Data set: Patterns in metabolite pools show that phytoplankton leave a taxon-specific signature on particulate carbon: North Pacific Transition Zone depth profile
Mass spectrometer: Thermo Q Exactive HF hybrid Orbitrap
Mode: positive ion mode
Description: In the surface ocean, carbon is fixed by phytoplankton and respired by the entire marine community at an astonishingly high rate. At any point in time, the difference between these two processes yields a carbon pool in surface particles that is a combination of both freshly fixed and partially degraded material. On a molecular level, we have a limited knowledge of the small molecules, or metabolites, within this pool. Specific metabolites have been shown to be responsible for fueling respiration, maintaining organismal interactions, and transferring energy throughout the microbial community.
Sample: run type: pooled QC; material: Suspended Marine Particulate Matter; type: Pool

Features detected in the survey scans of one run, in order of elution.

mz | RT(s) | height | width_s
188.092 | 568 | 3.7e4 | 12
177.055 | 568 | 3.5e4 | 18
105.034 | 568 | 3.2e4 | 9
211.097 | 568 | 3.0e4 | 16
461.140 | 568 | 2.9e4 | 8
156.991 | 568 | 2.9e4 | 13
656.253 | 569 | 1.6e5 | 14
408.175 | 569 | 7.2e4 | 6
336.613 | 569 | 6.2e4 | 23
474.144 | 569 | 5.8e4 | 12
394.571 | 569 | 3.7e4 | 9
634.271 | 569 | 3.4e4 | 17
82.946 | 569 | 3.3e4 | 21
563.079 | 569 | 3.0e4 | 6
185.092 | 569 | 3.0e4 | 10
503.124 | 570 | 1.7e5 | 9
80.948 | 570 | 8.1e4 | 27
147.113 | 570 | 7.9e4 | 157
365.592 | 570 | 5.2e4 | 11
323.175 | 570 | 4.3e4 | 12
561.082 | 570 | 4.2e4 | 10
259.255 | 570 | 4.0e4 | 24
119.069 | 570 | 3.9e4 | 7
295.129 | 570 | 3.9e4 | 20
275.104 | 570 | 3.8e4 | 14
172.097 | 570 | 3.8e4 | 16
270.279 | 570 | 3.4e4 | 19
183.113 | 570 | 3.1e4 | 10
274.274 | 570 | 2.9e4 | 13
153.091 | 570 | 2.7e4 | 13
294.033 | 571 | 1.1e5 | 14
349.994 | 571 | 6.2e4 | 15
340.620 | 571 | 3.7e4 | 11
154.086 | 571 | 3.3e4 | 5
336.326 | 571 | 3.1e4 | 16
192.139 | 572 | 3.9e4 | 84
177.077 | 572 | 3.2e4 | 6
284.295 | 573 | 3.3e4 | 11
112.100 | 573 | 2.7e4 | 8
315.044 | 574 | 5.6e4 | 20
368.601 | 574 | 5.6e4 | 12
351.992 | 574 | 5.3e4 | 10
245.186 | 574 | 4.3e4 | 24
161.096 | 574 | 4.0e4 | 66
151.042 | 575 | 1.2e5 | 15
211.300 | 575 | 8.4e4 | 29
212.895 | 575 | 7.9e4 | 24
132.495 | 575 | 6.9e4 | 9
131.711 | 575 | 6.7e4 | 9
153.139 | 575 | 3.5e4 | 8
169.072 | 575 | 3.2e4 | 19
143.155 | 575 | 3.1e4 | 9
210.076 | 575 | 3.0e4 | 14
187.144 | 576 | 1.0e5 | 141
60.056 | 576 | 4.2e4 | 69
139.098 | 577 | 5.2e4 | 57
105.045 | 577 | 3.0e4 | 10
211.867 | 577 | 2.8e4 | 23
124.043 | 577 | 2.8e4 | 4
252.144 | 577 | 2.7e4 | 6
98.097 | 577 | 2.6e4 | 13
120.066 | 578 | 5.8e4 | 41
204.053 | 578 | 3.0e4 | 11
170.048 | 578 | 3.3e4 | 10
207.018 | 578 | 2.8e4 | 5
270.148 | 579 | 6.6e4 | 15
261.145 | 579 | 3.4e4 | 7
106.066 | 579 | 3.1e4 | 21
226.107 | 580 | 3.0e4 | 12
107.050 | 581 | 3.8e4 | 31
108.056 | 581 | 2.9e4 | 8
123.044 | 582 | 7.3e4 | 14
439.211 | 582 | 5.2e4 | 72
173.092 | 582 | 5.1e4 | 25
159.113 | 582 | 3.4e4 | 30
144.077 | 582 | 2.9e4 | 14
189.124 | 583 | 9.6e4 | 13
184.108 | 583 | 8.4e4 | 9
447.692 | 583 | 5.9e4 | 57
227.526 | 583 | 5.2e4 | 54
95.050 | 583 | 4.6e4 | 36
119.050 | 583 | 4.5e4 | 23
212.323 | 583 | 3.4e4 | 33
329.280 | 583 | 2.6e4 | 11
165.055 | 585 | 1.1e5 | 17
249.185 | 585 | 5.2e4 | 23
251.985 | 585 | 3.3e4 | 17
167.101 | 585 | 2.8e4 | 8
73.029 | 586 | 7.5e4 | 15
296.606 | 586 | 5.1e4 | 7
200.980 | 586 | 3.9e4 | 14
241.004 | 586 | 3.4e4 | 11
229.118 | 586 | 3.2e4 | 7
103.956 | 586 | 3.0e4 | 8
134.643 | 587 | 1.5e5 | 16
114.055 | 587 | 1.2e5 | 10
138.973 | 587 | 4.6e4 | 7
216.095 | 587 | 2.9e4 | 7
61.011 | 587 | 7.8e4 | 15
144.066 | 587 | 6.4e4 | 22
288.290 | 587 | 3.8e4 | 49
196.144 | 587 | 3.6e4 | 18
270.279 | 587 | 3.6e4 | 8
722.016 | 587 | 3.0e4 | 7
65.023 | 587 | 2.6e4 | 8
172.037 | 588 | 8.8e4 | 9
91.030 | 588 | 4.9e4 | 155
380.174 | 588 | 3.3e4 | 36
135.008 | 588 | 2.9e4 | 5
98.985 | 589 | 1.4e5 | 10
180.077 | 589 | 7.3e4 | 21
142.061 | 589 | 4.8e4 | 19
243.134 | 589 | 4.3e4 | 20
140.011 | 590 | 9.8e4 | 8
195.121 | 590 | 8.1e4 | 40
177.114 | 590 | 5.0e4 | 33
88.022 | 590 | 3.8e4 | 15
96.081 | 590 | 3.4e4 | 29
100.040 | 591 | 1.6e5 | 5
120.024 | 591 | 8.9e4 | 15
134.901 | 591 | 4.8e4 | 5
146.092 | 591 | 4.7e4 | 70
196.037 | 591 | 3.5e4 | 6
232.119 | 591 | 3.3e4 | 7
157.170 | 592 | 1.3e5 | 49
174.113 | 592 | 1.1e5 | 26
271.129 | 592 | 7.3e4 | 18
180.159 | 592 | 5.0e4 | 50
359.181 | 592 | 4.4e4 | 15
93.045 | 592 | 3.4e4 | 27
532.721 | 592 | 3.1e4 | 12
135.454 | 593 | 1.4e5 | 15
225.090 | 593 | 7.2e4 | 14
223.063 | 593 | 6.7e4 | 18
227.522 | 593 | 5.6e4 | 15
246.134 | 593 | 3.7e4 | 8
122.548 | 593 | 3.7e4 | 18
243.149 | 593 | 3.3e4 | 6
88.051 | 593 | 3.1e4 | 9
469.705 | 593 | 2.8e4 | 4
131.070 | 594 | 1.4e5 | 14
63.064 | 594 | 1.3e5 | 23
62.019 | 594 | 1.1e5 | 15
95.086 | 594 | 3.8e4 | 32
524.216 | 594 | 3.8e4 | 10
118.062 | 594 | 2.9e4 | 8
181.069 | 595 | 4.8e4 | 17
244.119 | 595 | 4.1e4 | 17
137.082 | 595 | 4.1e4 | 10
146.081 | 595 | 3.6e4 | 12
75.056 | 596 | 1.0e5 | 17
85.040 | 596 | 3.7e4 | 6
126.091 | 596 | 3.2e4 | 9
211.868 | 596 | 2.8e4 | 12
141.102 | 597 | 4.5e4 | 32
150.113 | 597 | 4.1e4 | 41
259.084 | 597 | 8.9e4 | 9
167.118 | 597 | 3.1e4 | 20
101.060 | 597 | 2.6e4 | 11
191.164 | 598 | 3.9e4 | 11
153.066 | 599 | 3.8e4 | 9
88.040 | 599 | 3.0e4 | 17
214.126 | 599 | 3.0e4 | 7
144.102 | 600 | 1.2e5 | 21
190.050 | 600 | 3.6e4 | 7
132.077 | 600 | 3.3e4 | 7
277.199 | 600 | 3.1e4 | 13
303.155 | 601 | 1.6e5 | 11
130.063 | 601 | 1.1e5 | 15
161.092 | 601 | 9.1e4 | 12
210.087 | 601 | 3.9e4 | 22
87.045 | 601 | 3.3e4 | 17
123.056 | 602 | 3.2e4 | 25
469.705 | 602 | 3.1e4 | 12
147.100 | 603 | 8.5e4 | 29
109.102 | 603 | 2.6e4 | 19
167.082 | 604 | 3.4e4 | 35
227.522 | 605 | 4.0e4 | 9
195.113 | 606 | 2.6e4 | 24
105.045 | 607 | 2.7e4 | 17
242.223 | 608 | 1.1e5 | 24
121.032 | 608 | 1.0e5 | 4
115.087 | 608 | 7.7e4 | 5
100.051 | 608 | 6.8e4 | 4
147.113 | 608 | 5.2e4 | 26
180.102 | 608 | 5.2e4 | 10
164.082 | 608 | 4.9e4 | 38
175.087 | 608 | 4.7e4 | 8
153.139 | 608 | 4.4e4 | 15
85.040 | 608 | 4.3e4 | 15
175.098 | 608 | 4.3e4 | 46
190.098 | 608 | 4.3e4 | 19
182.093 | 608 | 4.2e4 | 16
145.097 | 608 | 3.8e4 | 13
194.129 | 608 | 3.8e4 | 28
134.118 | 608 | 3.7e4 | 43
231.123 | 608 | 3.7e4 | 19
205.109 | 608 | 3.6e4 | 22
185.129 | 608 | 3.5e4 | 14
198.124 | 608 | 3.5e4 | 18
256.300 | 608 | 3.4e4 | 10
117.103 | 608 | 3.3e4 | 15
196.144 | 608 | 3.1e4 | 19
179.093 | 608 | 3.0e4 | 7
874.573 | 608 | 3.0e4 | 7
204.125 | 608 | 2.9e4 | 9
401.248 | 608 | 2.9e4 | 9
159.113 | 608 | 2.8e4 | 4
133.076 | 608 | 2.6e4 | 13
359.181 | 609 | 3.6e4 | 7
170.048 | 609 | 9.8e4 | 7
181.097 | 609 | 2.7e4 | 18
208.133 | 610 | 3.0e4 | 11
165.058 | 611 | 8.5e4 | 10
162.103 | 611 | 4.6e4 | 15
175.108 | 611 | 3.1e4 | 11
242.079 | 612 | 4.0e4 | 5
188.128 | 612 | 3.2e4 | 28
143.082 | 613 | 1.0e5 | 30
720.020 | 613 | 6.3e4 | 65
361.161 | 613 | 4.4e4 | 8
158.097 | 613 | 2.6e4 | 14
166.117 | 613 | 2.6e4 | 10
755.096 | 615 | 4.1e4 | 11
151.042 | 616 | 1.3e5 | 15
143.154 | 616 | 7.9e4 | 29
170.058 | 616 | 7.8e4 | 8
202.108 | 616 | 2.7e4 | 6
149.071 | 617 | 7.5e4 | 15
98.061 | 617 | 3.0e4 | 22
280.264 | 617 | 2.5e4 | 6
148.097 | 619 | 1.2e5 | 10
157.026 | 619 | 3.8e4 | 6
525.559 | 619 | 3.2e4 | 7
106.053 | 619 | 2.5e4 | 5
189.124 | 620 | 4.4e4 | 12
228.069 | 620 | 3.2e4 | 16
128.071 | 620 | 2.8e4 | 6
168.077 | 620 | 2.5e4 | 13
255.108 | 621 | 6.5e4 | 8
87.045 | 621 | 5.4e4 | 8
191.128 | 621 | 3.8e4 | 53
194.070 | 621 | 3.4e4 | 12
98.097 | 621 | 2.9e4 | 9
143.064 | 621 | 2.8e4 | 23
189.076 | 622 | 1.5e5 | 8
741.565 | 622 | 3.4e4 | 5
115.050 | 622 | 2.9e4 | 4
163.079 | 623 | 1.2e5 | 8
101.060 | 623 | 4.3e4 | 20
126.077 | 623 | 3.3e4 | 13
176.092 | 623 | 3.2e4 | 18
223.192 | 623 | 2.8e4 | 8
168.961 | 623 | 2.7e4 | 14
166.053 | 624 | 1.1e5 | 10
170.129 | 624 | 4.9e4 | 45
228.207 | 624 | 3.9e4 | 15
232.119 | 624 | 3.3e4 | 36
91.095 | 625 | 3.5e4 | 29
445.554 | 625 | 3.3e4 | 6
122.060 | 625 | 3.2e4 | 43
191.164 | 625 | 2.5e4 | 5
158.118 | 626 | 6.3e4 | 16
722.017 | 626 | 4.4e4 | 41
274.274 | 626 | 2.6e4 | 12
166.117 | 626 | 2.5e4 | 8
169.072 | 627 | 3.6e4 | 12
201.124 | 627 | 2.5e4 | 8
162.076 | 628 | 8.6e4 | 9
315.542 | 628 | 2.9e4 | 7
228.069 | 628 | 2.6e4 | 18
126.092 | 628 | 2.6e4 | 31
126.038 | 630 | 3.8e4 | 12
265.104 | 630 | 2.7e4 | 12
718.022 | 631 | 8.0e4 | 72
716.026 | 631 | 7.1e4 | 55
162.043 | 631 | 5.2e4 | 9
757.093 | 631 | 4.2e4 | 22
346.038 | 631 | 3.6e4 | 14
291.038 | 631 | 2.7e4 | 16
423.547 | 631 | 2.6e4 | 6
107.087 | 631 | 2.5e4 | 13
221.129 | 632 | 3.2e4 | 27
279.159 | 632 | 2.9e4 | 13
107.061 | 632 | 2.9e4 | 12
143.118 | 632 | 2.7e4 | 10
529.553 | 633 | 3.4e4 | 7
164.092 | 633 | 2.7e4 | 10
134.081 | 634 | 1.1e5 | 9
144.113 | 634 | 7.6e4 | 9
709.572 | 634 | 4.3e4 | 24
108.081 | 634 | 6.5e4 | 13
444.556 | 635 | 3.7e4 | 31
84.045 | 635 | 2.6e4 | 14
137.107 | 636 | 5.3e4 | 57
129.139 | 636 | 5.2e4 | 13
448.550 | 636 | 4.3e4 | 21
134.071 | 636 | 2.7e4 | 22
158.129 | 636 | 2.6e4 | 17
289.041 | 637 | 1.7e5 | 34
794.568 | 637 | 4.5e4 | 9
194.070 | 637 | 3.9e4 | 11
135.092 | 637 | 3.1e4 | 26
259.255 | 637 | 3.1e4 | 18
156.033 | 638 | 1.7e5 | 9
146.081 | 638 | 2.8e4 | 11
609.556 | 639 | 6.0e4 | 26
169.028 | 639 | 3.8e4 | 22
138.091 | 639 | 2.5e4 | 34
363.553 | 640 | 1.6e5 | 24
710.571 | 640 | 1.1e5 | 21
286.045 | 640 | 6.3e4 | 20
284.048 | 640 | 3.8e4 | 30
368.546 | 641 | 1.1e5 | 20
557.552 | 641 | 4.6e4 | 15
339.547 | 641 | 4.3e4 | 22
820.073 | 641 | 3.0e4 | 7
145.986 | 641 | 2.6e4 | 7
602.068 | 642 | 8.8e4 | 22
603.566 | 642 | 4.7e4 | 21
195.069 | 643 | 1.6e5 | 10
421.049 | 643 | 4.1e4 | 24
164.118 | 643 | 3.1e4 | 30
367.048 | 643 | 2.6e4 | 19
108.057 | 643 | 2.5e4 | 6
190.108 | 644 | 1.3e5 | 10
871.578 | 644 | 1.2e5 | 21
419.052 | 644 | 6.6e4 | 17
818.071 | 644 | 4.0e4 | 12
685.567 | 644 | 3.5e4 | 16
140.011 | 644 | 3.5e4 | 6
449.049 | 645 | 1.6e5 | 19
500.054 | 645 | 1.3e5 | 26
605.563 | 645 | 1.1e5 | 17
740.566 | 645 | 1.0e5 | 22
183.035 | 645 | 7.8e4 | 33
415.558 | 645 | 6.6e4 | 11
185.140 | 645 | 4.2e4 | 7
191.074 | 645 | 3.6e4 | 6
160.108 | 645 | 3.5e4 | 5
126.077 | 645 | 2.9e4 | 18
276.196 | 645 | 2.6e4 | 5
578.562 | 646 | 1.7e5 | 19
607.560 | 646 | 1.0e5 | 19
452.045 | 646 | 9.9e4 | 33
98.985 | 646 | 7.6e4 | 8
523.562 | 646 | 5.8e4 | 20
420.051 | 646 | 5.2e4 | 25
288.182 | 646 | 4.4e4 | 7
338.549 | 646 | 4.0e4 | 7
686.564 | 646 | 3.9e4 | 11
196.067 | 646 | 3.4e4 | 48
473.554 | 646 | 1.7e5 | 31
664.058 | 646 | 1.5e5 | 20
548.066 | 646 | 9.3e4 | 25
527.556 | 646 | 8.8e4 | 11
608.558 | 646 | 7.5e4 | 14
604.564 | 646 | 7.3e4 | 9
445.555 | 646 | 6.9e4 | 19
659.066 | 646 | 5.1e4 | 19
362.555 | 646 | 5.1e4 | 33
583.555 | 646 | 4.5e4 | 6
369.545 | 646 | 4.2e4 | 7
684.569 | 646 | 4.1e4 | 10
174.113 | 646 | 3.2e4 | 19
611.054 | 647 | 1.6e5 | 25
232.044 | 647 | 1.2e5 | 34
581.557 | 647 | 8.4e4 | 19
725.050 | 647 | 7.2e4 | 41
868.082 | 647 | 6.5e4 | 25
90.061 | 647 | 6.0e4 | 50
601.070 | 647 | 5.8e4 | 27
451.046 | 647 | 3.5e4 | 22
89.072 | 647 | 2.8e4 | 7
579.561 | 648 | 1.5e5 | 27
817.077 | 648 | 1.3e5 | 26
397.045 | 648 | 1.3e5 | 34
505.048 | 648 | 1.2e5 | 31
525.559 | 648 | 1.2e5 | 22
606.561 | 648 | 1.1e5 | 25
737.571 | 648 | 7.9e4 | 8
741.565 | 648 | 7.4e4 | 24
654.073 | 648 | 7.0e4 | 25
269.125 | 648 | 6.7e4 | 6
742.565 | 648 | 6.4e4 | 11
418.054 | 648 | 6.0e4 | 12
791.573 | 648 | 5.7e4 | 16
528.554 | 648 | 5.7e4 | 11
88.064 | 649 | 1.6e5 | 46
874.573 | 649 | 1.5e5 | 22
739.568 | 649 | 1.3e5 | 24
390.055 | 649 | 1.1e5 | 26
183.161 | 649 | 8.9e4 | 11
230.047 | 649 | 8.3e4 | 39
792.572 | 649 | 6.9e4 | 7
815.079 | 649 | 6.4e4 | 24
793.571 | 649 | 6.4e4 | 12
582.556 | 649 | 6.2e4 | 16
469.560 | 649 | 6.2e4 | 19
576.565 | 649 | 5.9e4 | 22
